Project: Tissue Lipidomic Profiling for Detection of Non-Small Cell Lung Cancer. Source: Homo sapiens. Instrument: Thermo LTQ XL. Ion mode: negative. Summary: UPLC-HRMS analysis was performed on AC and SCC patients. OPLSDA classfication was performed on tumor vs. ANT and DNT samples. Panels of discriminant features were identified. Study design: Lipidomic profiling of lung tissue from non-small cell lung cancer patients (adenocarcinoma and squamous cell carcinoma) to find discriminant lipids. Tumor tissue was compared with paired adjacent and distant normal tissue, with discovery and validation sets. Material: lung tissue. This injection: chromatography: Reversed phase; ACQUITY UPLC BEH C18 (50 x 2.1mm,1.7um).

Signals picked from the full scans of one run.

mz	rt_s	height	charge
783.9475	591	3.9e4	-
173.1170	591	3.2e4	-
660.5436	592	8.6e4	1
303.2323	592	8.5e4	-
874.5782	592	7.0e4	-
112.0024	592	3.9e4	-
142.0494	592	3.6e4	-
117.0176	592	2.8e4	-
1176.7622	593	8.3e4	-
1144.2420	593	5.9e4	-
150.0010	593	5.1e4	-
880.6070	593	5.0e4	-
803.5654	595	6.0e5	-
754.5646	595	3.4e5	-
798.5655	595	8.1e4	-
201.9882	595	5.6e4	-
764.4476	595	4.8e4	-
1157.7514	596	9.3e4	-
1156.7482	596	6.2e4	-
295.2270	596	4.2e4	-
181.0704	596	3.5e4	-
153.0291	596	2.9e4	-
122.0061	596	2.8e4	-
841.5773	597	4.2e5	1
866.5896	597	3.8e5	1
763.9458	597	1.2e5	-
908.6372	597	6.9e4	-
197.0091	597	4.3e4	-
124.0024	597	3.1e4	-
659.5402	598	1.7e5	-
755.5675	598	7.3e4	-
126.0181	598	3.7e4	-
650.4969	599	1.1e5	-
767.5771	599	4.3e4	-
138.0082	599	4.0e4	-
144.0651	599	3.7e4	-
788.9592	599	3.5e4	-
1169.7561	600	1.0e5	2
1158.2506	600	4.0e4	-
117.0540	600	2.7e4	-
208.1530	602	5.7e4	-
158.0345	602	5.3e4	-
704.5439	603	3.8e5	1
773.5893	603	1.0e5	-
159.0015	603	4.9e4	-
201.6491	603	2.6e4	-
764.5551	604	6.4e5	-
743.6057	604	1.1e5	1
822.5765	604	9.2e4	1
652.5433	604	8.3e4	-
833.5441	604	6.6e4	-
163.0135	604	4.9e4	-
283.2635	604	4.7e4	-
163.0386	604	3.7e4	-
193.0142	604	3.4e4	-
145.0140	604	3.4e4	-
204.9878	604	3.4e4	-
608.5236	604	3.3e4	-
859.6683	605	7.4e4	-
657.5249	605	5.6e4	-
109.9979	605	4.5e4	-
738.5067	605	4.2e4	-
177.0292	605	2.6e4	-
772.5855	606	1.9e5	-
111.0183	606	9.3e4	-
227.0200	606	7.9e4	-
832.5010	606	6.3e4	-
122.0061	606	4.8e4	-
142.0395	606	3.9e4	-
662.5722	607	5.0e5	1
765.5589	607	3.5e5	-
730.5649	607	1.7e5	-
626.5266	607	1.7e5	-
900.5928	607	1.2e5	1
820.5866	607	1.0e5	-
135.0014	607	6.1e4	-
184.0139	607	5.2e4	-
231.0149	607	3.6e4	-
199.0964	607	2.8e4	-
653.5462	608	1.5e5	1
868.5988	608	7.3e4	-
842.5520	608	5.1e4	-
924.6470	608	4.9e4	-
221.1536	608	4.1e4	-
142.0494	608	4.0e4	-
878.5891	608	3.3e4	-
133.0126	610	1.7e5	-
651.4999	610	7.5e4	-
967.6816	610	4.2e4	-
208.4038	610	3.5e4	-
173.0084	610	3.3e4	-
173.1168	610	3.3e4	-
858.6679	611	3.5e5	-
1014.7092	611	1.1e5	1
843.6298	611	7.5e4	-
861.6317	611	6.2e4	-
248.9725	611	4.7e4	-
832.5389	612	9.5e4	-
744.5168	612	6.7e4	-
295.2270	612	4.5e4	-
706.5511	612	4.4e4	-
845.6319	612	4.1e4	-
794.5372	612	4.1e4	-
481.3312	612	2.6e4	-
731.5661	613	6.5e4	-
223.1329	613	4.7e4	-
915.5917	613	4.6e4	1
209.0092	613	3.8e4	-
820.5469	613	2.9e4	-
210.0046	614	1.0e5	-
171.1013	614	5.4e4	-
194.0095	614	4.9e4	-
789.4714	614	4.5e4	-
769.6171	614	4.0e4	-
132.0286	614	3.7e4	-
125.8984	614	3.0e4	-
133.0391	614	2.6e4	-
679.5612	615	1.1e5	1
705.5776	615	1.0e5	-
729.5604	617	2.3e5	-
166.0141	617	3.4e4	-
140.0337	617	2.8e4	-
843.5567	617	2.8e4	-
136.9977	618	1.6e5	-
795.6378	618	1.4e5	1
690.5949	618	9.6e4	1
238.0722	618	2.9e4	-
101.0227	618	2.7e4	-
758.5833	618	2.7e4	-
147.0185	618	2.6e4	-
867.6311	619	7.7e4	-
647.5391	619	4.5e4	-
749.5720	619	3.3e4	-
738.5412	620	4.2e4	-
873.6697	620	4.2e4	-
699.4949	620	4.2e4	-
573.4848	620	3.5e4	-
207.0498	620	3.3e4	-
781.5681	620	3.2e4	-
127.0020	620	2.9e4	-
116.9269	620	2.8e4	-
240.9992	620	2.8e4	-
800.5449	620	2.6e4	-
756.5768	621	1.9e5	1
249.9773	621	1.4e5	-
235.9251	621	6.9e4	-
819.5928	621	4.9e4	-
186.1122	621	4.1e4	-
810.5640	621	3.7e4	-
767.5759	621	3.5e4	-
162.0295	621	3.0e4	-
133.9980	622	6.4e5	-
765.5884	622	5.8e4	-
505.3313	622	4.2e4	-
186.0296	622	2.8e4	-
890.5894	624	1.1e5	-
458.4207	624	4.5e4	-
150.9900	624	3.7e4	-
152.0338	624	3.6e4	-
673.4808	625	4.9e4	-
127.9722	625	3.8e4	-
764.5845	626	1.4e5	-
129.0177	626	8.6e4	-
885.6407	626	5.8e4	-
155.0346	626	5.3e4	-
874.5778	626	3.1e4	-
122.0343	626	3.1e4	-
126.0180	626	3.0e4	-
923.6478	627	6.5e4	-
194.0193	627	3.6e4	-
127.0133	627	3.1e4	-
248.9725	628	3.4e4	-
120.0187	628	3.3e4	-
792.6047	629	5.0e4	-
180.9720	631	4.8e4	-
136.0388	631	3.4e4	-
599.5273	632	6.6e4	-
116.0337	632	5.6e4	-
798.6097	632	4.1e4	-
163.0245	632	3.9e4	-
134.8931	632	3.6e4	-
218.0097	632	3.5e4	-
139.0022	632	2.8e4	-
133.9980	633	6.0e5	-
121.0027	633	4.4e5	-
677.5443	633	3.1e5	1
222.0146	633	9.5e4	-
882.6775	633	6.5e4	1
688.5270	633	5.2e4	-
706.5810	633	4.6e4	-
149.0229	633	4.0e4	-
671.4654	633	2.7e4	-
234.0146	634	5.0e4	-
652.5105	634	3.6e4	-
585.5279	634	3.1e4	-
144.0552	634	2.9e4	-
798.5661	634	2.6e4	-
116.9269	634	2.5e4	-
940.6290	635	4.0e4	-
177.0292	635	2.7e4	-
